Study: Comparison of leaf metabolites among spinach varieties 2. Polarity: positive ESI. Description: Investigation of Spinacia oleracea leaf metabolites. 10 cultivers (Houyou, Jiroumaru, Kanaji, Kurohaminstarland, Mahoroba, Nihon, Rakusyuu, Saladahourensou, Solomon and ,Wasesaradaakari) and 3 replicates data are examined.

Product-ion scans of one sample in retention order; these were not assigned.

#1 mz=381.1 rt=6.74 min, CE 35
313.1 <100>
312.0 <40>
219.1 <69>
201.0 <53>

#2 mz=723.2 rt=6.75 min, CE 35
673.4 <64>
658.3 <13>
577.0 <31>
573.4 <100>
219.3 <35>

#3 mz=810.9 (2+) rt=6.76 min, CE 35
1221.6 <13>
1165.6 <10>
1164.5 <24>
1065.5 <8>
794.0 <6>
793.2 <12>
788.2 <27>
737.0 <75>
736.4 <100>
727.8 <8>
722.6 <15>
680.5 <32>
679.9 <47>
666.1 <17>

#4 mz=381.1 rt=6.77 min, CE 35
312.9 <100>
311.9 <47>
289.1 <3>
219.1 <50>
201.1 <65>

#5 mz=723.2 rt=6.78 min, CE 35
705.9 <9>
679.7 <100>
672.6 <38>
666.9 <61>
649.3 <63>
600.3 <37>
396.5 <39>
335.6 <100>

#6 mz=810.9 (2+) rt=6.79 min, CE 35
1221.6 <7>
1165.5 <8>
1164.5 <16>
1065.5 <6>
801.7 <4>
793.6 <8>
788.2 <18>
737.4 <8>
736.6 <100>
728.0 <6>
722.7 <12>
680.5 <19>
679.9 <31>
666.0 <11>

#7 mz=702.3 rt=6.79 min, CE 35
529.9 <100>

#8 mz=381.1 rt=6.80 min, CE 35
313.1 <100>
312.1 <36>
219.1 <38>
201.1 <38>

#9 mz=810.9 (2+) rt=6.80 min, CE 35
1221.6 <9>
1165.6 <10>
1164.5 <19>
1065.5 <8>
793.2 <7>
788.6 <13>
787.8 <15>
737.4 <14>
736.6 <100>
723.1 <6>
722.4 <7>
680.1 <56>
666.6 <7>
665.9 <11>

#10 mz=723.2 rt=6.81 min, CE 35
705.2 <15>
680.1 <100>
672.5 <27>
646.9 <28>
483.3 <14>
441.1 <40>

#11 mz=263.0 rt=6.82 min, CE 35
245.1 <100>
228.2 <11>
227.1 <19>
217.3 <3>
203.1 <10>
199.1 <3>
185.1 <15>
175.2 <4>
148.0 <14>
134.0 <9>
130.1 <2>

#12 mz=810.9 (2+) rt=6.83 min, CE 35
1222.5 <7>
1221.5 <10>
1165.6 <15>
1164.5 <26>
1065.4 <11>
994.4 <8>
793.5 <9>
788.1 <33>
737.1 <83>
736.4 <100>
727.8 <12>
722.7 <20>
680.2 <86>
666.1 <24>

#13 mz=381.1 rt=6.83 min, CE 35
322.1 <3>
313.0 <100>
311.9 <26>
219.1 <17>
201.1 <23>

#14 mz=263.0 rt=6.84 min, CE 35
245.8 <4>
245.0 <100>
228.1 <12>
227.0 <24>
217.1 <9>
203.1 <7>
199.1 <3>
185.1 <11>
134.1 <11>
130.3 <3>

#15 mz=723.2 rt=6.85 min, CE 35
714.0 <44>
681.0 <100>
666.7 <94>
561.3 <59>
549.6 <56>
513.6 <55>
443.1 <16>
440.7 <41>

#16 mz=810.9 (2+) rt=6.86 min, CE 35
1221.6 <15>
1166.6 <6>
1165.6 <11>
1164.5 <29>
1065.5 <14>
801.7 <10>
793.4 <15>
788.1 <35>
737.1 <82>
736.3 <100>
722.6 <24>
680.5 <39>
679.8 <54>
666.1 <20>

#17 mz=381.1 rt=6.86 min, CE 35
363.2 <4>
313.1 <100>
312.0 <31>
219.1 <10>
201.0 <18>

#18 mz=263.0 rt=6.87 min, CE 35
246.1 <10>
245.2 <100>
235.3 <5>
228.1 <19>
227.1 <35>
217.9 <6>
217.2 <8>
206.0 <4>
203.3 <25>
185.2 <6>
148.1 <2>
134.1 <16>

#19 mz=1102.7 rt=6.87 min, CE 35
1084.7 <37>
1083.8 <8>
1044.4 <24>
1043.4 <7>
892.4 <10>
666.4 <80>
665.3 <100>
648.3 <27>
647.3 <25>
608.4 <8>
607.4 <15>
486.3 <20>
485.3 <24>
339.3 <10>

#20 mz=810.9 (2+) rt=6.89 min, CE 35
1221.5 <10>
1165.6 <15>
1164.6 <28>
1066.5 <7>
1065.4 <11>
793.6 <11>
788.2 <35>
737.0 <69>
736.4 <100>
727.7 <8>
722.6 <17>
680.5 <39>
679.8 <42>
666.2 <21>

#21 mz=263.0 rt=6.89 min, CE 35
254.4 <8>
246.5 <2>
245.1 <100>
231.4 <5>
228.1 <8>
227.1 <29>
217.1 <10>
203.2 <12>
185.1 <24>
175.1 <3>
161.0 <2>
160.1 <3>
134.1 <7>
130.2 <3>

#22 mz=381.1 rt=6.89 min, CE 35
313.0 <100>
312.0 <30>
219.1 <10>
201.1 <10>

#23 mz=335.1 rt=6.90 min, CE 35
123.1 <100>

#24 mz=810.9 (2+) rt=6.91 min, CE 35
1222.6 <5>
1221.7 <6>
1165.6 <7>
1164.6 <21>
1065.5 <8>
793.3 <6>
788.1 <14>
737.4 <10>
736.6 <100>
723.0 <7>
722.3 <7>
680.5 <27>
679.9 <28>
665.9 <7>

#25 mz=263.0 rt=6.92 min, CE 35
247.4 <5>
246.0 <5>
245.1 <100>
228.1 <4>
227.1 <11>
217.1 <10>
207.2 <3>
206.2 <3>
203.2 <11>
185.2 <4>
134.0 <3>
116.3 <6>
87.7 <7>
86.0 <4>

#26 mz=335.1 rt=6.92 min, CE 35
123.1 <100>

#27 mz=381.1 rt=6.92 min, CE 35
313.0 <100>
312.1 <36>
219.1 <7>
201.1 <9>

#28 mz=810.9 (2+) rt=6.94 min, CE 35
1222.6 <5>
1221.6 <7>
1165.7 <9>
1164.5 <17>
1065.5 <8>
793.2 <6>
788.1 <21>
737.5 <10>
736.6 <100>
722.7 <14>
680.5 <25>
679.8 <32>
666.5 <8>
665.9 <10>

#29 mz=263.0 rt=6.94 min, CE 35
246.3 <2>
245.1 <100>
244.1 <5>
231.3 <3>
228.1 <3>
222.1 <6>
217.1 <6>
209.1 <2>
202.9 <4>
189.2 <7>
148.2 <6>
134.3 <6>
130.1 <4>
86.9 <8>

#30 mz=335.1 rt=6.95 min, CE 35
123.0 <100>

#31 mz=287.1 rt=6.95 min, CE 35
269.1 <7>
241.2 <6>
223.2 <3>
197.1 <17>
186.1 <100>
169.1 <5>
168.1 <15>

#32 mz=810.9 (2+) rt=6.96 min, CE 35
1221.6 <6>
1165.6 <9>
1164.5 <15>
1065.6 <7>
793.2 <7>
788.1 <17>
737.4 <12>
736.6 <100>
727.9 <5>
723.1 <6>
722.4 <9>
680.9 <8>
680.1 <42>
666.1 <12>

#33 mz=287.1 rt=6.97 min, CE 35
269.1 <6>
241.2 <6>
223.2 <3>
197.1 <18>
186.1 <100>
169.1 <4>
168.1 <15>

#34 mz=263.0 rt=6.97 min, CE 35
246.0 <6>
245.1 <100>
228.3 <9>
227.4 <4>
217.0 <23>
205.0 <5>
191.0 <7>
150.1 <9>
147.4 <13>
134.2 <7>
130.0 <6>
129.3 <17>
118.9 <4>
117.2 <5>

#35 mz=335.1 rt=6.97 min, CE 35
123.1 <100>

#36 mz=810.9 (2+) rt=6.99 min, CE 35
1222.7 <9>
1221.6 <10>
1165.6 <16>
1164.6 <30>
1065.6 <11>
794.1 <8>
793.2 <9>
788.1 <36>
737.0 <88>
736.4 <100>
722.7 <21>
681.0 <10>
680.0 <86>
666.1 <15>

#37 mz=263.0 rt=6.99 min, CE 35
245.1 <100>
244.1 <8>
228.1 <25>
227.2 <7>
217.2 <25>
207.0 <3>
203.3 <5>
151.2 <3>
148.3 <12>
147.2 <8>
144.1 <4>
130.2 <18>
118.3 <4>
87.9 <7>

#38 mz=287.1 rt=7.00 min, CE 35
269.2 <6>
241.1 <7>
223.2 <2>
197.1 <17>
186.1 <100>
169.1 <3>
168.1 <12>

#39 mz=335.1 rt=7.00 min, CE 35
123.1 <100>

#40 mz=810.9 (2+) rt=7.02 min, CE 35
1221.5 <10>
1165.6 <16>
1164.6 <25>
1065.5 <12>
793.9 <7>
793.1 <12>
788.1 <31>
737.0 <74>
736.4 <100>
722.7 <25>
680.5 <41>
679.9 <53>
666.6 <9>
665.8 <13>

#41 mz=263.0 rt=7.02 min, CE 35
245.7 <3>
245.0 <100>
231.0 <4>
228.1 <30>
227.2 <22>
219.4 <3>
217.1 <52>
147.9 <9>
145.3 <8>
136.0 <3>
133.3 <2>
130.1 <8>
118.1 <5>
88.1 <5>

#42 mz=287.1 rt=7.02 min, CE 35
269.2 <7>
241.2 <6>
223.2 <3>
197.1 <19>
186.1 <100>
169.1 <5>
168.1 <14>

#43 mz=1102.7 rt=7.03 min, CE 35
1084.6 <35>
1084.0 <12>
1044.5 <27>
1043.8 <7>
971.5 <6>
892.5 <6>
666.3 <100>
665.3 <72>
648.4 <29>
647.3 <22>
608.4 <8>
607.4 <8>
486.3 <19>
485.4 <19>

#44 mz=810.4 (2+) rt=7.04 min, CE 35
1222.7 <8>
1221.7 <12>
1165.6 <24>
1164.6 <31>
1066.5 <9>
1065.5 <13>
801.7 <12>
793.7 <16>
788.1 <38>
737.1 <94>
736.3 <100>
722.7 <23>
680.1 <95>
666.1 <21>

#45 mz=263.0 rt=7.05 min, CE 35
245.1 <100>
228.1 <28>
227.1 <20>
219.3 <2>
217.0 <49>
185.2 <3>
175.1 <3>
148.2 <13>
145.1 <11>
138.1 <2>
133.2 <2>
130.0 <10>
118.0 <4>
102.1 <2>

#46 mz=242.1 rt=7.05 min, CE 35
224.9 <43>
224.0 <100>
207.0 <15>
205.9 <4>
198.3 <5>
189.0 <17>
180.1 <3>

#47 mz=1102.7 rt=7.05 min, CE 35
1084.7 <48>
1084.1 <7>
1044.5 <30>
971.4 <9>
893.3 <10>
892.5 <8>
666.4 <100>
665.3 <81>
648.5 <28>
647.4 <22>
608.3 <12>
486.2 <15>
485.3 <17>
339.3 <7>

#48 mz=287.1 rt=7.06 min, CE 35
269.1 <7>
241.1 <7>
223.1 <4>
197.2 <16>
186.1 <100>
169.1 <4>
168.1 <15>
155.1 <3>

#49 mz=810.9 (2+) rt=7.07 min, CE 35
1221.5 <8>
1165.6 <10>
1164.5 <19>
1065.5 <9>
793.2 <7>
788.4 <11>
787.8 <11>
737.4 <17>
736.5 <100>
723.1 <10>
722.4 <8>
680.9 <8>
680.0 <50>
665.8 <9>

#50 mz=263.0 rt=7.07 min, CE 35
245.1 <100>
228.1 <27>
227.1 <26>
222.1 <3>
217.1 <71>
199.1 <20>
192.0 <4>
148.2 <8>
146.4 <3>
145.0 <5>
134.3 <5>
130.1 <16>
118.3 <5>
86.2 <5>

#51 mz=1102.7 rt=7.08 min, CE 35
1084.7 <26>
1083.8 <18>
1044.5 <23>
1043.2 <9>
971.6 <7>
892.4 <9>
666.4 <88>
665.3 <100>
648.4 <24>
647.3 <32>
607.4 <8>
486.3 <17>
485.4 <19>
339.2 <7>

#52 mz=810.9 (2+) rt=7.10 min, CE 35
1221.7 <10>
1165.6 <9>
1164.6 <17>
1065.5 <7>
801.7 <6>
793.9 <4>
793.2 <6>
788.1 <20>
737.5 <9>
736.6 <100>
727.6 <4>
722.7 <12>
680.1 <49>
666.1 <11>

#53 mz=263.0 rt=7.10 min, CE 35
245.1 <100>
236.3 <7>
228.1 <15>
227.0 <14>
217.2 <44>
199.0 <3>
150.3 <5>
148.0 <15>
141.3 <4>
130.1 <5>
118.2 <3>
102.1 <5>
101.2 <3>
88.1 <6>

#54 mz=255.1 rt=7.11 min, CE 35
123.0 <100>

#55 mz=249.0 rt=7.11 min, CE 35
240.1 <9>
232.1 <3>
231.3 <11>
230.6 <4>
219.0 <3>
193.2 <3>
175.0 <7>
173.1 <100>
117.1 <23>
115.0 <41>
101.1 <6>
86.1 <2>

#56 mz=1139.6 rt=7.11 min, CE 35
1121.6 <37>
1111.6 <3>
1082.6 <3>
1081.6 <100>
1053.6 <3>
1010.7 <3>

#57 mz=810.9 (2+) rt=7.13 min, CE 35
1221.5 <8>
1165.6 <8>
1164.6 <16>
1065.5 <7>
793.4 <5>
788.1 <19>
737.4 <9>
736.6 <100>
727.7 <5>
722.7 <14>
680.5 <28>
679.8 <26>
666.6 <7>
665.9 <10>

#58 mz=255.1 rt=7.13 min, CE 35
123.0 <100>

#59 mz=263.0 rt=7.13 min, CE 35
254.0 <16>
246.0 <13>
245.1 <100>
244.2 <18>
231.3 <5>
228.0 <10>
227.1 <9>
226.0 <5>
217.2 <21>
200.2 <5>
199.2 <4>
181.7 <5>
148.1 <5>
134.2 <8>

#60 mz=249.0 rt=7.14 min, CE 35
239.9 <7>
232.0 <34>
231.0 <45>
213.3 <6>
212.2 <6>
210.3 <3>
191.3 <3>
175.1 <5>
173.0 <100>
133.1 <4>
120.3 <3>
117.1 <14>
115.1 <37>
101.1 <4>

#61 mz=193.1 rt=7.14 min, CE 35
184.6 <6>
175.0 <50>
170.2 <100>
165.1 <4>
157.2 <7>
147.0 <42>
136.1 <7>
135.2 <3>
117.1 <2>

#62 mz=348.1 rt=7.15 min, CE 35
330.2 <2>
136.1 <100>
119.1 <6>

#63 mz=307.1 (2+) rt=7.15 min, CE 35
538.2 <13>
485.2 <6>
484.1 <58>
409.1 <17>
381.0 <6>
356.1 <9>
355.1 <95>
299.3 <13>
298.5 <72>
275.6 <42>
269.7 <33>
242.8 <27>
195.2 <5>
130.0 <100>

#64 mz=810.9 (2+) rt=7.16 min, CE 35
1222.6 <9>
1221.6 <12>
1165.6 <17>
1164.5 <26>
1065.5 <12>
793.3 <20>
788.1 <30>
737.1 <67>
736.4 <100>
723.0 <11>
722.4 <13>
680.9 <10>
680.0 <84>
666.1 <23>

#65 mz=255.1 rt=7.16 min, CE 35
123.1 <100>

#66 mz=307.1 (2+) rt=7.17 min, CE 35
538.2 <17>
485.1 <10>
484.1 <61>
409.1 <14>
381.1 <7>
356.2 <9>
355.1 <100>
299.3 <8>
298.6 <100>
275.7 <52>
270.2 <5>
269.6 <39>
242.7 <35>
130.1 <99>

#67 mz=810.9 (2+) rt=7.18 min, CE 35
1221.6 <9>
1165.6 <9>
1164.5 <32>
1065.5 <13>
994.5 <8>
793.2 <12>
788.1 <34>
737.0 <86>
736.3 <100>
728.1 <8>
723.1 <14>
722.4 <12>
680.1 <78>
666.1 <27>

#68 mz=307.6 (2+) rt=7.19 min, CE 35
538.2 <10>
485.2 <11>
484.2 <55>
409.1 <10>
381.0 <6>
356.1 <13>
355.1 <90>
299.7 <5>
298.7 <82>
275.7 <43>
269.7 <36>
243.3 <7>
242.6 <23>
130.2 <100>

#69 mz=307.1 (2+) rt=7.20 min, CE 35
538.2 <12>
485.2 <8>
484.1 <68>
409.1 <12>
380.9 <9>
356.2 <11>
355.1 <97>
299.2 <9>
298.6 <100>
275.7 <52>
270.3 <6>
269.6 <46>
242.7 <41>
130.2 <99>

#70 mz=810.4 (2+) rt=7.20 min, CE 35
1222.5 <7>
1221.4 <7>
1165.6 <12>
1164.6 <17>
1065.5 <8>
793.4 <10>
788.1 <20>
737.4 <12>
736.6 <100>
722.6 <16>
680.9 <5>
680.0 <59>
666.4 <8>
665.8 <7>

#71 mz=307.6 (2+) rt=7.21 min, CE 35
538.1 <14>
485.2 <10>
484.1 <50>
409.3 <12>
356.2 <11>
355.1 <92>
298.8 <76>
276.3 <12>
275.6 <46>
269.7 <30>
242.7 <32>
179.2 <9>
131.1 <6>
130.1 <100>

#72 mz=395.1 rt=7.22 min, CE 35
385.8 <67>
377.0 <49>
365.2 <29>
363.2 <100>
361.0 <39>
334.8 <41>
332.9 <54>
324.9 <26>
297.3 <48>
292.6 <50>
278.9 <33>
249.3 <65>
248.3 <63>
175.2 <26>

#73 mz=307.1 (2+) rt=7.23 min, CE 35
538.1 <13>
485.2 <6>
484.1 <48>
409.1 <13>
381.0 <6>
356.2 <6>
355.1 <100>
298.7 <99>
276.2 <4>
275.6 <39>
269.7 <37>
242.7 <31>
131.1 <5>
130.1 <96>

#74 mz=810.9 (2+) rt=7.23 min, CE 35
1221.6 <10>
1165.5 <14>
1164.6 <30>
1065.4 <13>
801.8 <7>
793.2 <10>
788.1 <32>
737.0 <72>
736.4 <100>
727.7 <8>
723.0 <11>
722.4 <14>
680.1 <79>
666.1 <19>

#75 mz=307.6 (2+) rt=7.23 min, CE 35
538.2 <14>
485.1 <9>
484.1 <64>
409.2 <12>
381.1 <8>
356.1 <10>
355.1 <95>
299.2 <24>
298.5 <64>
275.7 <51>
269.7 <34>
242.7 <35>
179.1 <21>
130.0 <100>

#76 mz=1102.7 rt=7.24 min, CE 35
1084.6 <35>
1083.6 <17>
1044.4 <20>
1043.4 <10>
892.4 <11>
666.3 <63>
665.3 <100>
648.2 <19>
647.3 <31>
632.5 <6>
607.3 <9>
486.3 <17>
485.3 <16>
372.2 <6>

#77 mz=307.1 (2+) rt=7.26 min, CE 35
538.3 <13>
485.2 <5>
484.1 <55>
409.2 <15>
381.1 <8>
356.1 <11>
355.1 <100>
299.2 <9>
298.6 <86>
275.7 <51>
269.7 <40>
242.7 <34>
179.1 <4>
130.0 <96>

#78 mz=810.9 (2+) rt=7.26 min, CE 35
1221.6 <9>
1165.6 <9>
1164.5 <17>
1065.5 <7>
793.6 <7>
788.7 <10>
787.9 <11>
737.4 <8>
736.6 <100>
728.0 <4>
723.0 <9>
722.4 <6>
680.1 <49>
666.0 <13>

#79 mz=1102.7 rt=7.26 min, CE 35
1084.6 <42>
1083.5 <11>
1044.4 <29>
1043.3 <9>
971.6 <9>
893.6 <17>
892.5 <14>
666.4 <100>
665.3 <88>
648.3 <33>
647.4 <29>
607.3 <12>
486.3 <19>
485.3 <23>

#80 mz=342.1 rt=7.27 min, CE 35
324.9 <2>
324.2 <2>
310.1 <4>
274.1 <14>
144.2 <2>
118.1 <100>

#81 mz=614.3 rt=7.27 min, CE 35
596.1 <25>
539.2 <6>
485.1 <100>
484.1 <26>
467.2 <6>
466.2 <3>
410.2 <3>
409.2 <4>
356.2 <64>
355.2 <53>

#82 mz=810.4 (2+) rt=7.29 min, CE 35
1165.5 <16>
1164.5 <26>
1065.6 <13>
793.2 <14>
788.6 <19>
787.9 <11>
737.0 <100>
736.3 <96>
727.7 <11>
723.0 <11>
722.4 <13>
680.5 <37>
679.9 <57>
666.1 <25>

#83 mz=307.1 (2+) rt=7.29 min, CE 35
538.1 <11>
485.1 <5>
484.1 <56>
409.1 <12>
381.0 <6>
356.2 <6>
355.2 <99>
299.2 <8>
298.6 <93>
275.6 <49>
269.6 <33>
243.3 <7>
242.6 <31>
130.1 <100>

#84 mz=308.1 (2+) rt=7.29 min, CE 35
485.1 <6>
357.1 <5>
356.1 <6>
355.1 <6>
299.0 <9>
290.0 <6>
276.0 <6>
270.3 <7>
244.0 <4>
242.9 <4>
233.1 <17>
179.0 <100>
162.0 <27>
130.1 <17>

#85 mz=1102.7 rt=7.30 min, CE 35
1084.6 <37>
1083.5 <14>
1044.5 <23>
1043.5 <7>
892.4 <11>
891.5 <8>
666.4 <80>
665.3 <100>
648.3 <22>
647.3 <30>
607.3 <10>
486.2 <15>
485.3 <16>
339.3 <8>

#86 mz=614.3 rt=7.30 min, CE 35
596.2 <44>
539.3 <5>
485.3 <100>
484.3 <49>
467.2 <5>
410.2 <5>
409.3 <2>
356.2 <66>
355.1 <59>

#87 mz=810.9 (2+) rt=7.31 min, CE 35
1222.6 <7>
1221.6 <11>
1165.5 <13>
1164.5 <25>
1065.5 <14>
793.4 <13>
788.1 <32>
737.0 <92>
736.3 <100>
723.2 <7>
722.5 <13>
680.5 <40>
679.8 <55>
666.1 <18>

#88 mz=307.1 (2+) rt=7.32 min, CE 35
538.1 <14>
484.1 <48>
409.1 <12>
381.1 <6>
356.2 <8>
355.1 <100>
299.2 <13>
298.6 <85>
289.2 <10>
275.6 <46>
270.2 <6>
269.6 <28>
242.7 <28>
130.1 <97>

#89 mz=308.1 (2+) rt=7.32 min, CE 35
485.2 <3>
357.1 <3>
356.1 <3>
355.2 <5>
299.3 <10>
290.1 <5>
276.0 <4>
270.2 <5>
243.3 <3>
233.0 <16>
179.1 <100>
162.0 <28>
144.0 <3>
130.1 <11>

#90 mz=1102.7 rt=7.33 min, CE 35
1084.7 <45>
1044.4 <31>
971.5 <9>
893.3 <9>
892.4 <12>
666.3 <100>
665.3 <81>
648.3 <26>
647.4 <31>
608.3 <11>
607.3 <12>
486.4 <20>
485.4 <18>
339.2 <8>

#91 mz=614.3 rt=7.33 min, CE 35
597.1 <2>
596.1 <34>
539.4 <5>
485.2 <100>
484.2 <40>
467.1 <6>
466.4 <3>
410.2 <4>
409.3 <4>
356.2 <69>
355.1 <56>
307.2 <2>
